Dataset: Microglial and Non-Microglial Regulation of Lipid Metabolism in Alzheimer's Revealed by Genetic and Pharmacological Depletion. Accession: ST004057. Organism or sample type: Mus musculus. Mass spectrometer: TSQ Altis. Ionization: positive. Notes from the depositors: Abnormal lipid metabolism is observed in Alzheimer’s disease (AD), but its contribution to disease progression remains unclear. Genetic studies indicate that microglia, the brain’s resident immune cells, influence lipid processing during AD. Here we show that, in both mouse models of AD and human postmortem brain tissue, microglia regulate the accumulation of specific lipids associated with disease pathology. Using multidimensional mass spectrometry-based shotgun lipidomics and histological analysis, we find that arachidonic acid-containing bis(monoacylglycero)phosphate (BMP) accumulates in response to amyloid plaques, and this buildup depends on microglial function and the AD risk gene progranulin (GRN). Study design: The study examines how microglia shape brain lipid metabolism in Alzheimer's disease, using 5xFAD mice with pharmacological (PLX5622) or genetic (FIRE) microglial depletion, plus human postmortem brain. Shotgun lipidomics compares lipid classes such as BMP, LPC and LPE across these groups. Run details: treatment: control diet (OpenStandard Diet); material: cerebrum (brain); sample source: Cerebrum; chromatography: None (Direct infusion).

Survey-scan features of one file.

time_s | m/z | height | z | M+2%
337 | 953.2 | 1.3e5 | - | -
338 | 928.1 | 1.4e5 | 1 | -
341 | 894.0 | 1.6e5 | - | -
341 | 729.0 | 1.4e5 | - | -
341 | 952.6 | 1.6e5 | - | -
341 | 619.8 | 1.5e5 | - | -
341 | 991.3 | 1.5e5 | - | -
341 | 667.0 | 1.5e5 | - | -
341 | 627.0 | 1.4e5 | - | -
341 | 698.1 | 1.3e5 | - | -
342 | 929.4 | 1.2e5 | - | -
342 | 943.2 | 1.1e5 | - | -
343 | 903.3 | 1.6e5 | - | -
344 | 956.9 | 1.7e5 | - | -
344 | 952.9 | 1.6e5 | - | -
344 | 609.0 | 1.4e5 | - | -
345 | 610.2 | 1.6e5 | - | -
345 | 923.2 | 1.6e5 | - | -
345 | 875.2 | 1.6e5 | - | -
345 | 938.1 | 1.5e5 | - | -
347 | 939.0 | 1.7e5 | - | -
347 | 993.3 | 1.7e5 | - | -
347 | 856.1 | 1.6e5 | - | -
347 | 933.1 | 1.5e5 | - | -
347 | 986.2 | 1.4e5 | - | -
348 | 894.3 | 1.7e5 | - | -
348 | 906.3 | 1.6e5 | - | -
349 | 642.1 | 1.5e5 | - | -
349 | 964.4 | 1.4e5 | - | -
349 | 656.1 | 1.2e5 | - | -
350 | 953.2 | 1.3e5 | - | -
351 | 922.1 | 1.6e5 | - | -
351 | 627.9 | 1.5e5 | - | -
352 | 606.8 | 1.6e5 | - | -
352 | 665.9 | 1.4e5 | - | -
354 | 612.2 | 1.4e5 | - | -
354 | 903.3 | 1.6e5 | - | -
355 | 979.2 | 1.7e5 | 1 | -
355 | 997.2 | 1.6e5 | - | -
355 | 860.9 | 1.6e5 | - | -
355 | 966.2 | 1.4e5 | - | -
355 | 948.3 | 1.3e5 | - | -
356 | 978.3 | 1.5e5 | - | -
356 | 951.0 | 1.4e5 | - | -
357 | 995.5 | 1.5e5 | - | -
358 | 924.4 | 1.4e5 | - | -
358 | 728.9 | 1.7e5 | - | -
358 | 964.0 | 1.6e5 | - | -
358 | 896.1 | 1.4e5 | - | -
358 | 650.3 | 1.3e5 | - | -
359 | 887.0 | 1.7e5 | - | -
359 | 947.3 | 1.3e5 | - | -
360 | 875.9 | 1.5e5 | - | -
362 | 953.2 | 1.7e5 | 1 | -
362 | 989.4 | 1.7e5 | - | -
363 | 884.1 | 1.6e5 | - | -
363 | 907.8 | 1.5e5 | - | -
363 | 656.3 | 1.3e5 | - | -
364 | 660.0 | 1.7e5 | - | -
364 | 962.4 | 1.4e5 | - | -
365 | 704.9 | 1.5e5 | - | -
366 | 936.2 | 1.5e5 | - | -
366 | 966.3 | 1.5e5 | - | -
366 | 639.6 | 1.4e5 | - | -
367 | 909.1 | 1.5e5 | - | -
367 | 610.1 | 1.4e5 | - | -
368 | 719.9 | 1.7e5 | - | -
368 | 951.2 | 1.4e5 | - | -
369 | 982.0 | 1.6e5 | - | -
370 | 932.9 | 1.6e5 | - | -
371 | 974.4 | 1.6e5 | - | -
371 | 930.3 | 1.4e5 | - | -
372 | 978.5 | 1.5e5 | - | -
372 | 987.2 | 1.5e5 | - | -
373 | 702.1 | 1.4e5 | - | -
374 | 966.3 | 1.4e5 | - | -
374 | 925.1 | 1.4e5 | - | -
375 | 936.3 | 1.7e5 | - | -
375 | 656.1 | 1.3e5 | - | -
376 | 917.2 | 1.5e5 | - | -
376 | 662.1 | 9.6e4 | - | -
377 | 904.2 | 1.6e5 | - | -
378 | 934.0 | 1.6e5 | - | -
378 | 976.0 | 1.6e5 | - | -
378 | 990.7 | 1.5e5 | - | -
378 | 964.2 | 1.3e5 | - | -
380 | 649.8 | 1.7e5 | - | -
380 | 635.3 | 1.6e5 | - | -
380 | 883.0 | 1.4e5 | - | -
382 | 981.2 | 1.4e5 | - | -
382 | 929.0 | 1.2e5 | - | -
382 | 964.4 | 1.6e5 | - | -
382 | 665.2 | 1.6e5 | - | -
382 | 982.4 | 1.5e5 | - | -
382 | 924.2 | 1.5e5 | - | -
383 | 952.8 | 1.4e5 | - | -
383 | 911.0 | 1.4e5 | - | -
385 | 852.1 | 1.6e5 | - | -
385 | 993.7 | 1.4e5 | - | -
386 | 665.6 | 1.5e5 | - | -
386 | 622.1 | 1.5e5 | - | -
386 | 717.0 | 1.1e5 | - | -
387 | 932.9 | 1.6e5 | - | -
387 | 624.1 | 1.2e5 | - | -
388 | 971.5 | 1.6e5 | - | -
388 | 961.5 | 1.6e5 | - | -
388 | 974.2 | 1.6e5 | - | -
388 | 667.9 | 9.2e4 | - | -
390 | 610.0 | 1.6e5 | - | -
390 | 918.8 | 1.7e5 | - | -
390 | 932.1 | 1.6e5 | - | -
391 | 924.2 | 1.6e5 | - | -
392 | 978.4 | 1.6e5 | - | -
393 | 909.7 | 1.7e5 | - | -
393 | 987.0 | 1.4e5 | - | -
393 | 964.4 | 1.3e5 | - | -
393 | 864.0 | 1.3e5 | - | -
394 | 895.1 | 1.5e5 | - | -
394 | 625.9 | 1.6e5 | - | -
394 | 979.1 | 1.6e5 | - | -
394 | 666.2 | 1.3e5 | - | -
396 | 935.2 | 1.5e5 | - | -
396 | 643.9 | 1.5e5 | - | -
397 | 866.2 | 1.5e5 | - | -
398 | 958.3 | 1.6e5 | - | -
398 | 963.8 | 1.6e5 | - | -
398 | 975.1 | 1.5e5 | - | -
398 | 974.2 | 1.3e5 | - | -
398 | 685.0 | 1.0e5 | - | -
399 | 960.1 | 1.5e5 | - | -
399 | 824.1 | 1.4e5 | - | -
399 | 994.2 | 1.1e5 | - | -
400 | 702.3 | 1.6e5 | - | -
400 | 918.0 | 1.4e5 | - | -
400 | 663.9 | 1.4e5 | - | -
401 | 910.1 | 1.6e5 | - | -
402 | 932.3 | 1.6e5 | - | -
402 | 986.1 | 1.1e5 | - | -
402 | 983.6 | 1.6e5 | - | -
402 | 650.3 | 1.6e5 | - | -
402 | 608.8 | 1.3e5 | - | -
403 | 837.1 | 1.6e5 | - | -
403 | 649.0 | 1.4e5 | - | -
405 | 945.5 | 1.6e5 | - | -
405 | 951.1 | 1.6e5 | - | -
405 | 953.1 | 1.3e5 | - | -
406 | 652.0 | 1.5e5 | - | -
406 | 609.1 | 1.3e5 | - | -
407 | 946.1 | 1.6e5 | - | -
407 | 929.4 | 1.4e5 | - | -
407 | 893.0 | 1.2e5 | - | -
408 | 998.6 | 1.6e5 | - | -
408 | 920.1 | 1.2e5 | - | -
409 | 904.0 | 1.5e5 | - | -
409 | 684.1 | 1.5e5 | - | -
409 | 626.8 | 1.5e5 | - | -
410 | 994.1 | 1.6e5 | - | -
410 | 714.8 | 1.4e5 | - | -
411 | 875.3 | 1.5e5 | - | -
412 | 883.1 | 9.9e4 | - | -
414 | 888.3 | 1.5e5 | - | -
415 | 728.9 | 1.5e5 | - | -
